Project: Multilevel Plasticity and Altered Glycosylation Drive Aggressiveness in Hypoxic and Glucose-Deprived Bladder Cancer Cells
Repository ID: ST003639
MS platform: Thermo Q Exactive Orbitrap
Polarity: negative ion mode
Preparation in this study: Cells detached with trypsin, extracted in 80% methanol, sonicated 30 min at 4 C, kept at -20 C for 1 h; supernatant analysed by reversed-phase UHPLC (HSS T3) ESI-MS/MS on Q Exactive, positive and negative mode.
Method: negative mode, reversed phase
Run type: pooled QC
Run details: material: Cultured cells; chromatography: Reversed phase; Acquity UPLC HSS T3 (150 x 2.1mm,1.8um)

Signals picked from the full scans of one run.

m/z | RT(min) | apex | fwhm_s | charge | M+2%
195.811 | 15.95 | 8.6e4 | 10 | - | -
186.930 | 15.95 | 8.1e4 | 46 | - | -
424.785 | 15.97 | 5.0e5 | 39 | - | -
273.868 | 15.97 | 3.8e5 | 31 | - | -
145.930 | 15.97 | 3.6e5 | 41 | - | -
209.936 | 15.97 | 3.2e5 | 42 | - | -
276.859 | 15.97 | 3.2e5 | 30 | - | -
366.829 | 15.97 | 2.3e5 | 22 | - | -
269.907 | 15.97 | 2.0e5 | 33 | - | -
384.839 | 15.97 | 1.9e5 | 20 | - | -
484.763 | 15.97 | 1.8e5 | 23 | - | -
244.885 | 15.97 | 1.7e5 | 54 | - | -
208.931 | 15.97 | 1.7e5 | 39 | - | -
171.904 | 15.97 | 1.3e5 | 46 | - | -
207.923 | 15.97 | 1.3e5 | 16 | - | -
135.901 | 15.97 | 1.3e5 | 51 | - | -
441.775 | 15.97 | 1.2e5 | 34 | - | -
207.942 | 15.97 | 1.2e5 | 61 | - | -
412.772 | 15.97 | 1.2e5 | 22 | - | -
512.759 | 15.97 | 1.2e5 | 25 | - | -
380.817 | 15.97 | 1.0e5 | 42 | - | -
153.894 | 15.97 | 9.9e4 | 41 | - | -
234.929 | 15.97 | 9.6e4 | 12 | - | -
414.757 | 15.97 | 9.5e4 | 51 | - | -
513.718 | 15.97 | 8.7e4 | 18 | - | -
386.762 | 15.97 | 8.7e4 | 9 | - | -
198.903 | 15.97 | 7.9e4 | 34 | - | -
316.828 | 15.97 | 7.7e4 | 12 | - | -
408.812 | 15.99 | 1.9e5 | 47 | - | -
322.864 | 15.99 | 1.5e5 | 31 | - | -
393.787 | 15.99 | 1.3e5 | 31 | - | -
422.790 | 15.99 | 1.1e5 | 31 | - | -
469.782 | 15.99 | 1.0e5 | 30 | - | -
532.766 | 15.99 | 1.0e5 | 10 | - | -
276.908 | 15.99 | 9.6e4 | 96 | - | -
121.906 | 15.99 | 8.2e4 | 70 | - | -
498.786 | 16.01 | 3.2e5 | 39 | - | -
312.896 | 16.01 | 1.8e5 | 50 | - | -
515.776 | 16.01 | 1.7e5 | 27 | - | -
285.878 | 16.01 | 1.2e5 | 54 | - | -
295.844 | 16.03 | 2.1e5 | 37 | - | -
358.811 | 16.03 | 1.6e5 | 41 | - | -
484.715 | 16.03 | 8.9e4 | 21 | - | -
368.796 | 16.03 | 8.6e4 | 20 | - | -
234.864 | 16.03 | 7.1e4 | 13 | - | -
158.935 | 16.05 | 1.6e5 | 31 | - | -
541.712 | 16.05 | 1.3e5 | 46 | - | -
248.848 | 16.05 | 1.2e5 | 57 | - | -
391.803 | 16.05 | 1.2e5 | 42 | - | -
142.875 | 16.05 | 1.1e5 | 75 | - | -
285.818 | 16.05 | 1.0e5 | 21 | - | -
390.796 | 16.05 | 9.7e4 | 24 | - | -
268.825 | 16.08 | 2.4e5 | 38 | - | -
304.909 | 16.08 | 1.2e5 | 23 | - | -
97.959 | 16.08 | 8.5e4 | 28 | - | -
137.035 | 16.08 | 7.8e4 | 94 | - | -
394.796 | 16.08 | 7.6e4 | 12 | - | -
330.816 | 16.10 | 4.2e5 | 42 | - | -
247.840 | 16.10 | 3.8e5 | 41 | - | -
302.821 | 16.10 | 2.1e5 | 26 | - | -
218.886 | 16.10 | 1.7e5 | 47 | - | -
185.878 | 16.10 | 1.2e5 | 96 | - | -
281.876 | 16.10 | 1.2e5 | 46 | - | -
359.818 | 16.10 | 9.1e4 | 32 | - | -
419.749 | 16.10 | 8.8e4 | 22 | - | -
101.060 | 16.10 | 7.6e4 | 16 | - | -
146.024 | 16.10 | 7.6e4 | 13 | - | -
233.880 | 16.10 | 7.5e4 | 99 | - | -
185.893 | 16.12 | 4.1e5 | 51 | - | -
301.863 | 16.12 | 2.7e5 | 42 | - | -
169.898 | 16.12 | 1.6e5 | 43 | - | -
211.893 | 16.12 | 1.4e5 | 37 | - | -
203.859 | 16.12 | 1.2e5 | 45 | - | -
155.909 | 16.12 | 1.2e5 | 43 | - | -
183.877 | 16.12 | 1.1e5 | 39 | - | -
274.876 | 16.12 | 1.1e5 | 61 | - | -
212.897 | 16.12 | 9.1e4 | 41 | - | -
312.816 | 16.12 | 8.6e4 | 20 | - | -
351.846 | 16.12 | 7.9e4 | 16 | - | -
204.932 | 16.14 | 2.2e5 | 24 | - | -
245.860 | 16.14 | 1.3e5 | 54 | - | -
278.881 | 16.14 | 1.0e5 | 58 | - | -
231.854 | 16.14 | 9.9e4 | 85 | - | -
270.823 | 16.14 | 9.0e4 | 13 | - | -
385.754 | 16.14 | 8.0e4 | 14 | - | -
198.906 | 16.16 | 9.1e4 | 18 | - | -
447.744 | 16.16 | 8.8e4 | 26 | - | -
303.785 | 16.19 | 8.9e4 | 70 | - | -
98.963 | 16.19 | 7.6e4 | 58 | - | -
277.867 | 16.21 | 6.8e4 | 13 | - | -
169.087 | 16.21 | 6.7e4 | 15 | - | -
375.831 | 16.21 | 6.6e4 | 13 | - | -
150.990 | 16.21 | 6.3e4 | 14 | - | -
178.912 | 16.23 | 1.6e5 | 33 | - | -
391.791 | 16.23 | 1.1e5 | 87 | - | -
152.035 | 16.23 | 7.6e4 | 70 | - | -
222.898 | 16.23 | 6.7e4 | 8 | - | -
175.978 | 16.25 | 1.4e5 | 34 | - | -
179.001 | 16.25 | 1.2e5 | 9 | - | -
213.897 | 16.25 | 8.4e4 | 30 | - | -
122.032 | 16.25 | 7.3e4 | 24 | - | -
233.947 | 16.27 | 8.0e4 | 83 | - | -
482.813 | 16.27 | 6.4e4 | 12 | - | -
310.872 | 16.30 | 8.6e4 | 78 | - | -
381.801 | 16.30 | 5.9e4 | 11 | - | -
230.878 | 16.32 | 8.5e4 | 34 | - | -
201.924 | 16.32 | 7.2e4 | 11 | - | -
408.793 | 16.32 | 6.5e4 | 17 | - | -
304.908 | 16.34 | 1.2e5 | 21 | - | -
99.008 | 16.34 | 7.2e4 | 15 | - | -
179.003 | 16.36 | 1.6e5 | 36 | - | -
194.928 | 16.36 | 1.2e5 | 53 | - | -
583.747 | 16.36 | 7.2e4 | 33 | - | -
448.752 | 16.36 | 6.5e4 | 19 | - | -
309.862 | 16.41 | 7.7e4 | 19 | - | -
252.904 | 16.41 | 6.2e4 | 12 | - | -
365.885 | 16.43 | 7.6e4 | 13 | - | -
242.877 | 16.43 | 5.8e4 | 7 | - | -
176.961 | 16.45 | 1.2e5 | 37 | - | -
165.040 | 16.45 | 6.3e4 | 13 | - | -
330.804 | 16.45 | 5.8e4 | 13 | - | -
179.043 | 16.47 | 1.3e5 | 9 | - | -
123.008 | 16.47 | 8.4e4 | 89 | - | -
168.836 | 16.47 | 7.3e4 | 9 | - | -
269.833 | 16.49 | 7.0e4 | 8 | - | -
82.953 | 16.49 | 6.7e4 | 22 | - | -
266.886 | 16.49 | 6.6e4 | 12 | - | -
188.853 | 16.54 | 7.5e4 | 99 | - | -
167.882 | 16.54 | 7.2e4 | 33 | - | -
161.857 | 16.54 | 5.5e4 | 11 | - | -
295.895 | 16.56 | 6.6e4 | 15 | - | -
178.905 | 16.56 | 6.4e4 | 17 | - | -
165.902 | 16.58 | 6.9e4 | 41 | - | -
178.970 | 16.60 | 2.6e5 | 40 | - | -
201.880 | 16.60 | 5.5e4 | 8 | - | -
427.786 | 16.60 | 5.5e4 | 16 | - | -
178.990 | 16.69 | 3.7e5 | 23 | - | -
197.886 | 16.69 | 9.1e4 | 34 | - | -
275.918 | 16.69 | 7.1e4 | 79 | - | -
320.903 | 16.69 | 6.3e4 | 9 | - | -
357.808 | 16.69 | 6.1e4 | 17 | - | -
176.952 | 16.69 | 6.0e4 | 36 | - | -
210.941 | 16.69 | 5.4e4 | 13 | - | -
150.992 | 16.71 | 2.0e5 | 12 | - | -
207.948 | 16.71 | 1.4e5 | 13 | - | -
96.964 | 16.71 | 1.4e5 | 12 | - | -
174.968 | 16.71 | 1.2e5 | 23 | - | -
178.992 | 16.74 | 5.1e5 | 12 | - | -
213.897 | 16.74 | 6.8e4 | 21 | - | -
226.914 | 16.74 | 6.3e4 | 8 | - | -
232.879 | 16.74 | 6.1e4 | 12 | - | -
146.928 | 16.76 | 7.3e4 | 13 | - | -
190.913 | 16.76 | 7.1e4 | 15 | - | -
100.953 | 16.76 | 6.7e4 | 65 | - | -
224.890 | 16.76 | 5.4e4 | 9 | - | -
214.862 | 16.76 | 5.4e4 | 9 | - | -
178.963 | 16.78 | 4.8e5 | 19 | - | -
150.971 | 16.78 | 1.8e5 | 19 | - | -
207.914 | 16.78 | 1.4e5 | 15 | - | -
96.954 | 16.78 | 1.2e5 | 20 | - | -
174.942 | 16.78 | 1.1e5 | 17 | - | -
96.962 | 16.78 | 5.4e4 | 11 | - | -
456.789 | 16.78 | 5.3e4 | 8 | - | -
150.994 | 16.82 | 1.1e5 | 7 | - | -
368.845 | 16.82 | 6.7e4 | 33 | - | -
249.850 | 16.82 | 6.6e4 | 17 | - | -
246.865 | 16.82 | 5.7e4 | 13 | - | -
307.891 | 16.85 | 7.9e4 | 9 | - | -
482.813 | 16.85 | 6.4e4 | 9 | - | -
99.008 | 16.85 | 6.2e4 | 17 | - | -
118.965 | 16.85 | 5.8e4 | 11 | - | -
174.865 | 16.85 | 5.3e4 | 8 | - | -
150.992 | 16.91 | 1.3e5 | 9 | - | -
392.835 | 16.93 | 5.4e4 | 12 | - | -
104.920 | 16.96 | 6.3e4 | 19 | - | -
154.947 | 16.96 | 6.3e4 | 20 | - | -
155.909 | 16.96 | 5.8e4 | 24 | - | -
454.820 | 16.96 | 5.5e4 | 11 | - | -
178.970 | 16.98 | 2.5e5 | 61 | - | -
424.819 | 16.98 | 6.6e4 | 60 | - | -
226.913 | 16.98 | 6.4e4 | 45 | - | -
92.919 | 16.98 | 6.4e4 | 13 | - | -
280.880 | 16.98 | 6.4e4 | 12 | - | -
324.880 | 16.98 | 5.5e4 | 20 | - | -
150.977 | 17.00 | 9.3e4 | 42 | - | -
178.912 | 17.02 | 7.7e4 | 12 | - | -
316.827 | 17.02 | 6.0e4 | 23 | - | -
452.790 | 17.05 | 7.9e4 | 56 | - | -
521.776 | 17.05 | 7.5e4 | 44 | - | -
368.845 | 17.05 | 6.8e4 | 29 | - | -
207.941 | 17.05 | 6.1e4 | 7 | - | -
294.881 | 17.07 | 6.6e4 | 48 | - | -
174.964 | 17.07 | 6.0e4 | 24 | - | -
308.899 | 17.07 | 5.7e4 | 12 | - | -
136.872 | 17.09 | 7.1e4 | 22 | - | -
515.776 | 17.09 | 6.7e4 | 30 | - | -
207.941 | 17.09 | 6.1e4 | 11 | - | -
150.989 | 17.11 | 7.5e4 | 9 | - | -
115.920 | 17.11 | 5.9e4 | 17 | - | -
174.865 | 17.11 | 5.7e4 | 13 | - | -
